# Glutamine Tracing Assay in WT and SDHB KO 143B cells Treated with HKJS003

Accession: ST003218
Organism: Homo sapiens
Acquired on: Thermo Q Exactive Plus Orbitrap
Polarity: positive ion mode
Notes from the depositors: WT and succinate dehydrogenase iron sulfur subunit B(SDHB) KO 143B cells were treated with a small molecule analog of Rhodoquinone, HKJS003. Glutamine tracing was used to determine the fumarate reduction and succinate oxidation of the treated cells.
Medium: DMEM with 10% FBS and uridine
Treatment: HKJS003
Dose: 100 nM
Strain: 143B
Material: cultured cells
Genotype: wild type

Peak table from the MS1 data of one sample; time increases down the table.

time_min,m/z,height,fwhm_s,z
9.43,228.037,9.6e4,12,-
9.43,176.069,9.5e4,10,-
9.43,274.990,9.4e4,10,-
9.43,282.182,9.3e4,12,-
9.43,89.108,5.7e4,10,-
9.43,140.986,4.8e4,40,-
9.43,122.007,4.8e4,12,-
9.43,209.033,4.7e4,25,-
9.43,168.978,3.9e4,12,-
9.43,154.098,3.8e4,13,-
9.43,231.026,2.8e4,9,-
9.45,289.162,2.2e5,9,-
9.45,330.073,1.9e5,14,-
9.45,156.991,1.6e5,26,-
9.45,261.156,1.5e5,9,-
9.45,128.954,1.0e5,12,-
9.45,178.059,8.5e4,13,-
9.45,310.189,7.3e4,9,-
9.45,268.103,6.0e4,16,-
9.45,331.070,5.1e4,7,-
9.45,178.036,4.9e4,19,-
9.45,760.221,4.8e4,10,-
9.45,97.065,3.7e4,25,-
9.45,231.134,3.6e4,10,-
9.45,158.137,2.9e4,12,-
9.48,253.009,9.9e4,16,-
9.48,363.999,6.6e4,6,-
9.50,342.017,7.3e4,14,-
9.50,326.014,7.1e4,7,-
9.50,304.033,5.9e4,7,-
9.50,142.027,5.2e4,10,-
9.50,339.264,4.3e4,26,-
9.50,152.070,3.8e4,30,-
9.50,132.066,3.4e4,24,-
9.50,171.102,3.3e4,14,-
9.50,168.102,3.2e4,14,-
9.52,221.077,8.4e4,17,-
9.52,214.108,4.8e4,23,-
9.52,132.056,4.3e4,175,-
9.52,172.147,4.1e4,6,-
9.52,124.059,4.0e4,17,-
9.52,213.016,3.6e4,7,-
9.52,165.102,3.4e4,23,-
9.52,88.079,3.0e4,7,-
9.55,325.056,9.9e4,10,-
9.55,106.053,7.9e4,82,-
9.55,263.124,6.5e4,10,-
9.55,178.159,4.1e4,17,-
9.55,259.957,4.0e4,12,-
9.55,188.129,4.0e4,22,-
9.55,200.165,3.9e4,53,-
9.55,248.088,3.7e4,10,-
9.55,139.076,3.3e4,24,-
9.55,570.458,3.0e4,10,-
9.57,358.876,1.1e5,20,-
9.57,335.932,4.4e4,14,-
9.57,184.133,3.9e4,24,-
9.57,456.841,3.9e4,13,-
9.57,145.050,3.8e4,7,-
9.57,324.059,3.7e4,9,-
9.60,336.894,2.2e5,19,-
9.60,209.059,1.7e5,16,-
9.60,438.843,1.3e5,16,-
9.60,414.884,1.1e5,20,-
9.60,315.103,1.1e5,37,-
9.60,357.056,8.8e4,16,-
9.60,81.034,6.0e4,11,-
9.60,205.004,4.9e4,13,-
9.60,253.093,4.7e4,14,-
9.60,333.300,4.3e4,22,-
9.60,215.158,3.5e4,22,-
9.60,227.201,3.4e4,32,-
9.60,72.045,3.2e4,13,-
9.60,220.170,3.1e4,16,-
9.60,204.008,2.8e4,13,-
9.62,146.980,2.0e5,193,-
9.62,461.919,1.4e5,14,-
9.62,120.966,4.5e4,20,-
9.62,222.112,4.1e4,37,-
9.62,312.097,4.1e4,24,-
9.62,107.086,3.7e4,6,-
9.62,220.118,3.6e4,22,-
9.64,109.029,3.7e5,13,-
9.64,416.861,2.4e5,14,-
9.64,290.146,2.3e5,11,-
9.64,283.019,2.0e5,23,-
9.64,474.949,7.3e4,14,-
9.64,122.085,6.4e4,187,-
9.64,380.132,6.3e4,10,-
9.64,207.006,5.3e4,9,-
9.64,498.810,4.5e4,10,-
9.64,261.031,3.9e4,16,-
9.64,160.133,3.7e4,14,-
9.67,224.072,4.4e5,13,-
9.67,134.027,3.7e5,13,-
9.67,338.077,3.1e5,11,-
9.67,267.065,3.0e5,14,-
9.67,376.971,2.3e5,16,-
9.67,179.049,9.5e4,56,-
9.67,638.928,4.7e4,11,-
